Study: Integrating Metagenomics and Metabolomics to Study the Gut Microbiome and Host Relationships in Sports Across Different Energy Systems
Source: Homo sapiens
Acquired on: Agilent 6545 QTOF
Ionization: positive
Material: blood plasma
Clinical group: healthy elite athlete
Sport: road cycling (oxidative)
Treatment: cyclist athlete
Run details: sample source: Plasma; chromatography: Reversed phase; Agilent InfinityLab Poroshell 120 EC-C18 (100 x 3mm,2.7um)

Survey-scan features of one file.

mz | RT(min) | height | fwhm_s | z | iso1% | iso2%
644.153 | 17.10 | 2.1e3 | 4 | - | - | -
256.120 | 17.11 | 8.5e3 | 5 | - | - | -
667.186 | 17.11 | 7.7e3 | 6 | 1 | 59 | -
599.251 | 17.11 | 6.9e3 | 5 | - | - | -
645.256 | 17.11 | 6.8e3 | 4 | - | - | -
253.097 | 17.11 | 6.8e3 | 6 | - | - | -
1090.687 | 17.11 | 6.6e3 | 4 | - | - | -
619.196 | 17.11 | 6.6e3 | 6 | - | - | -
213.103 | 17.11 | 6.2e3 | 4 | - | - | -
227.118 | 17.11 | 6.0e3 | 6 | - | - | -
623.226 | 17.11 | 5.3e3 | 5 | - | - | -
637.160 | 17.11 | 4.4e3 | 7 | - | - | -
226.074 | 17.11 | 4.1e3 | 4 | - | - | -
1092.699 | 17.11 | 3.7e3 | 4 | - | - | -
653.147 | 17.11 | 3.0e3 | 4 | - | - | -
639.156 | 17.11 | 1.9e3 | 5 | - | - | -
580.498 | 17.11 | 1.7e3 | 5 | - | - | -
478.198 | 17.13 | 4.8e3 | 5 | - | - | -
537.415 | 17.13 | 3.1e3 | 4 | - | - | -
533.443 | 17.13 | 2.1e3 | 4 | - | - | -
399.251 | 17.13 | 1.6e3 | 7 | - | - | -
462.417 | 17.15 | 6.3e3 | 6 | - | - | -
577.127 | 17.15 | 5.6e3 | 33 | - | - | -
489.416 | 17.15 | 3.4e3 | 5 | - | - | -
511.397 | 17.15 | 3.2e3 | 4 | - | - | -
675.537 | 17.15 | 3.1e3 | 45 | - | - | -
420.320 | 17.15 | 2.6e3 | 10 | - | - | -
357.068 | 17.15 | 2.3e3 | 33 | - | - | -
385.347 | 17.15 | 2.2e3 | 11 | - | - | -
675.508 | 17.15 | 1.9e3 | 7 | - | - | -
505.426 | 17.16 | 9.0e3 | 5 | - | - | -
445.389 | 17.16 | 7.1e3 | 6 | - | - | -
752.523 | 17.16 | 6.9e3 | 5 | 1 | 42 | -
401.363 | 17.16 | 4.5e3 | 5 | - | - | -
695.511 | 17.16 | 3.7e3 | 6 | - | - | -
818.511 | 17.16 | 3.1e3 | 19 | - | - | -
403.359 | 17.16 | 3.1e3 | 9 | - | - | -
467.372 | 17.16 | 2.9e3 | 6 | - | - | -
212.238 | 17.16 | 2.4e3 | 16 | - | - | -
102.091 | 17.16 | 2.4e3 | 17 | - | - | -
753.577 | 17.16 | 2.4e3 | 7 | - | - | -
1074.307 | 17.16 | 2.2e3 | 45 | - | - | -
1072.309 | 17.16 | 2.0e3 | 30 | - | - | -
557.457 | 17.18 | 9.2e3 | 7 | 1 | 36 | -
523.438 | 17.18 | 6.7e3 | 8 | - | - | -
825.561 | 17.18 | 5.2e3 | 9 | - | - | -
814.574 | 17.18 | 4.4e3 | 9 | - | - | -
826.543 | 17.18 | 4.2e3 | 10 | - | - | -
725.557 | 17.18 | 4.0e3 | 10 | - | - | -
817.594 | 17.18 | 3.1e3 | 11 | - | - | -
383.332 | 17.18 | 3.1e3 | 14 | - | - | -
184.087 | 17.18 | 3.1e3 | 11 | - | - | -
823.539 | 17.18 | 2.6e3 | 22 | - | - | -
626.218 | 17.18 | 2.6e3 | 5 | - | - | -
563.429 | 17.18 | 2.5e3 | 4 | - | - | -
857.589 | 17.18 | 2.4e3 | 21 | - | - | -
754.577 | 17.18 | 2.3e3 | 6 | - | - | -
877.804 | 17.18 | 2.2e3 | 28 | - | - | -
794.681 | 17.18 | 2.2e3 | 7 | - | - | -
800.546 | 17.18 | 2.1e3 | 6 | - | - | -
833.648 | 17.20 | 3.5e3 | 18 | - | - | -
613.441 | 17.20 | 2.6e3 | 27 | - | - | -
903.465 | 17.20 | 2.5e3 | 20 | - | - | -
860.618 | 17.20 | 2.5e3 | 17 | - | - | -
835.660 | 17.20 | 2.1e3 | 21 | - | - | -
821.589 | 17.20 | 2.1e3 | 9 | - | - | -
659.408 | 17.20 | 1.7e3 | 12 | - | - | -
858.497 | 17.21 | 6.9e3 | 65 | - | - | -
279.094 | 17.21 | 3.6e3 | 44 | - | - | -
535.377 | 17.21 | 3.1e3 | 6 | - | - | -
591.431 | 17.21 | 3.0e3 | 22 | - | - | -
640.590 | 17.21 | 1.8e3 | 8 | - | - | -
284.332 | 17.23 | 7.5e3 | 118 | - | - | -
297.243 | 17.23 | 3.5e3 | 32 | - | - | -
838.237 | 17.23 | 3.4e3 | 83 | - | - | -
774.545 | 17.23 | 3.1e3 | 31 | - | - | -
840.641 | 17.23 | 2.0e3 | 11 | - | - | -
593.477 | 17.24 | 6.8e3 | 20 | - | - | -
537.536 | 17.24 | 6.7e3 | 21 | 1 | 39 | -
970.741 | 17.24 | 4.1e3 | 59 | 2 | 111 | -
429.374 | 17.24 | 4.1e3 | 19 | - | - | -
898.465 | 17.24 | 3.3e3 | 39 | - | - | -
559.515 | 17.24 | 2.6e3 | 13 | - | - | -
898.650 | 17.24 | 2.4e3 | 50 | - | - | -
863.791 | 17.24 | 2.1e3 | 8 | - | - | -
586.453 | 17.26 | 4.2e3 | 43 | 1 | 45 | -
886.526 | 17.26 | 3.5e3 | 40 | 1 | 69 | -
720.586 | 17.26 | 2.1e3 | 16 | - | - | -
803.595 | 17.26 | 2.0e3 | 8 | - | - | -
752.678 | 17.26 | 1.9e3 | 10 | - | - | -
896.453 | 17.28 | 4.5e3 | 39 | 1 | 72 | -
993.255 | 17.28 | 4.2e3 | 69 | - | - | -
758.222 | 17.28 | 4.1e3 | 56 | - | - | -
868.515 | 17.28 | 3.3e3 | 60 | - | - | -
805.616 | 17.28 | 2.4e3 | 7 | - | - | -
815.214 | 17.28 | 2.3e3 | 25 | - | - | -
868.631 | 17.28 | 2.1e3 | 15 | 3 | 127 | -
263.237 | 17.28 | 2.1e3 | 6 | - | - | -
1056.294 | 17.28 | 2.0e3 | 24 | - | - | -
850.667 | 17.28 | 1.8e3 | 13 | - | - | -
563.468 | 17.29 | 9.1e3 | 19 | 1 | 44 | -
573.451 | 17.29 | 7.7e3 | 8 | 1 | 34 | -
595.435 | 17.29 | 5.5e3 | 5 | - | - | -
533.455 | 17.29 | 4.1e3 | 15 | - | - | -
890.804 | 17.29 | 2.3e3 | 19 | - | - | -
304.334 | 17.29 | 1.9e3 | 16 | - | - | -
1054.297 | 17.29 | 1.8e3 | 15 | - | - | -
283.264 | 17.31 | 2.4e3 | 29 | - | - | -
977.499 | 17.31 | 2.4e3 | 10 | - | - | -
929.480 | 17.31 | 2.3e3 | 23 | - | - | -
879.469 | 17.31 | 1.7e3 | 16 | - | - | -
371.102 | 17.33 | 6.0e3 | 8 | - | - | -
445.369 | 17.33 | 3.3e3 | 16 | - | - | -
900.802 | 17.33 | 3.3e3 | 33 | 1 | 70 | -
561.487 | 17.33 | 2.9e3 | 37 | - | - | -
850.610 | 17.33 | 2.3e3 | 7 | - | - | -
857.587 | 17.33 | 2.1e3 | 7 | - | - | -
898.315 | 17.33 | 1.9e3 | 7 | - | - | -
93.034 | 17.34 | 8.3e3 | 4 | - | - | -
121.039 | 17.34 | 7.0e3 | 4 | - | - | -
279.159 | 17.34 | 6.7e3 | 5 | - | - | -
429.240 | 17.34 | 4.7e3 | 4 | - | - | -
874.787 | 17.34 | 3.4e3 | 41 | - | - | -
571.433 | 17.34 | 3.1e3 | 54 | - | - | -
569.479 | 17.34 | 3.0e3 | 9 | - | - | -
796.739 | 17.34 | 2.7e3 | 22 | - | - | -
854.656 | 17.34 | 2.6e3 | 22 | - | - | -
399.251 | 17.34 | 2.3e3 | 36 | - | - | -
719.539 | 17.34 | 2.2e3 | 40 | - | - | -
862.510 | 17.34 | 2.0e3 | 8 | - | - | -
615.460 | 17.36 | 7.9e3 | 19 | - | - | -
907.497 | 17.36 | 4.5e3 | 42 | - | - | -
610.505 | 17.36 | 4.1e3 | 5 | - | - | -
549.451 | 17.36 | 3.3e3 | 35 | - | - | -
849.776 | 17.36 | 3.2e3 | 60 | - | - | -
592.464 | 17.36 | 2.9e3 | 26 | - | - | -
1067.647 | 17.36 | 2.5e3 | 68 | 1 | 89 | -
458.349 | 17.36 | 2.3e3 | 34 | - | - | -
792.666 | 17.36 | 2.3e3 | 18 | - | - | -
1073.310 | 17.36 | 2.2e3 | 26 | - | - | -
664.626 | 17.36 | 1.9e3 | 8 | - | - | -
869.636 | 17.36 | 1.8e3 | 9 | - | - | -
435.348 | 17.38 | 7.4e3 | 5 | - | - | -
909.513 | 17.38 | 6.8e3 | 36 | - | - | -
405.373 | 17.38 | 4.8e3 | 5 | - | - | -
851.790 | 17.38 | 2.6e3 | 42 | - | - | -
844.528 | 17.38 | 1.8e3 | 11 | - | - | -
111.045 | 17.39 | 6.8e3 | 5 | - | - | -
371.317 | 17.39 | 6.7e3 | 4 | - | - | -
950.479 | 17.39 | 3.7e3 | 42 | - | - | -
971.745 | 17.39 | 3.5e3 | 71 | - | - | -
822.756 | 17.39 | 3.5e3 | 31 | - | - | -
862.787 | 17.39 | 3.3e3 | 34 | - | - | -
773.276 | 17.39 | 3.1e3 | 61 | - | - | -
824.611 | 17.39 | 2.9e3 | 23 | - | - | -
924.272 | 17.39 | 2.9e3 | 16 | - | - | -
926.269 | 17.39 | 2.9e3 | 11 | - | - | -
575.500 | 17.39 | 2.6e3 | 15 | - | - | -
883.307 | 17.39 | 2.4e3 | 25 | - | - | -
719.576 | 17.39 | 2.0e3 | 10 | - | - | -
885.508 | 17.39 | 1.8e3 | 8 | - | - | -
840.628 | 17.39 | 1.8e3 | 8 | - | - | -
101.060 | 17.41 | 8.9e3 | 5 | - | - | -
393.299 | 17.41 | 8.1e3 | 6 | - | - | -
516.424 | 17.41 | 6.5e3 | 13 | 1 | 38 | -
854.623 | 17.41 | 3.7e3 | 40 | - | - | -
355.285 | 17.41 | 3.2e3 | 8 | - | - | -
454.374 | 17.41 | 3.2e3 | 167 | - | - | -
210.186 | 17.41 | 3.0e3 | 5 | - | - | -
547.434 | 17.41 | 2.9e3 | 22 | - | - | -
878.476 | 17.41 | 2.7e3 | 31 | - | - | -
728.524 | 17.41 | 2.6e3 | 46 | - | - | -
601.480 | 17.41 | 2.3e3 | 25 | - | - | -
875.791 | 17.41 | 2.3e3 | 26 | - | - | -
743.629 | 17.41 | 2.2e3 | 9 | - | - | -
748.609 | 17.41 | 2.0e3 | 8 | - | - | -
757.620 | 17.43 | 5.5e3 | 40 | - | - | -
601.528 | 17.43 | 5.4e3 | 11 | 1 | 52 | -
629.379 | 17.43 | 4.0e3 | 25 | - | - | -
876.802 | 17.43 | 3.4e3 | 39 | - | - | -
824.770 | 17.43 | 2.7e3 | 50 | - | - | -
866.499 | 17.43 | 2.5e3 | 33 | - | - | -
791.626 | 17.43 | 2.4e3 | 8 | - | - | -
721.585 | 17.43 | 2.3e3 | 29 | - | - | -
930.490 | 17.43 | 1.9e3 | 18 | - | - | -
280.235 | 17.43 | 1.9e3 | 5 | - | - | -
403.360 | 17.43 | 1.7e3 | 10 | - | - | -
515.414 | 17.44 | 7.0e3 | 17 | - | - | -
312.327 | 17.44 | 6.4e3 | 6 | - | - | -
925.272 | 17.44 | 3.0e3 | 13 | - | - | -
816.637 | 17.44 | 2.8e3 | 92 | - | - | -
740.558 | 17.44 | 2.3e3 | 37 | - | - | -
951.483 | 17.44 | 2.2e3 | 6 | - | - | -
754.656 | 17.44 | 2.0e3 | 18 | - | - | -
876.563 | 17.44 | 1.9e3 | 7 | - | - | -
898.781 | 17.44 | 1.9e3 | 11 | - | - | -
587.456 | 17.44 | 1.8e3 | 22 | - | - | -
837.238 | 17.46 | 8.8e3 | 62 | - | - | -
589.445 | 17.46 | 5.6e3 | 8 | - | - | -
532.441 | 17.46 | 4.2e3 | 18 | - | - | -
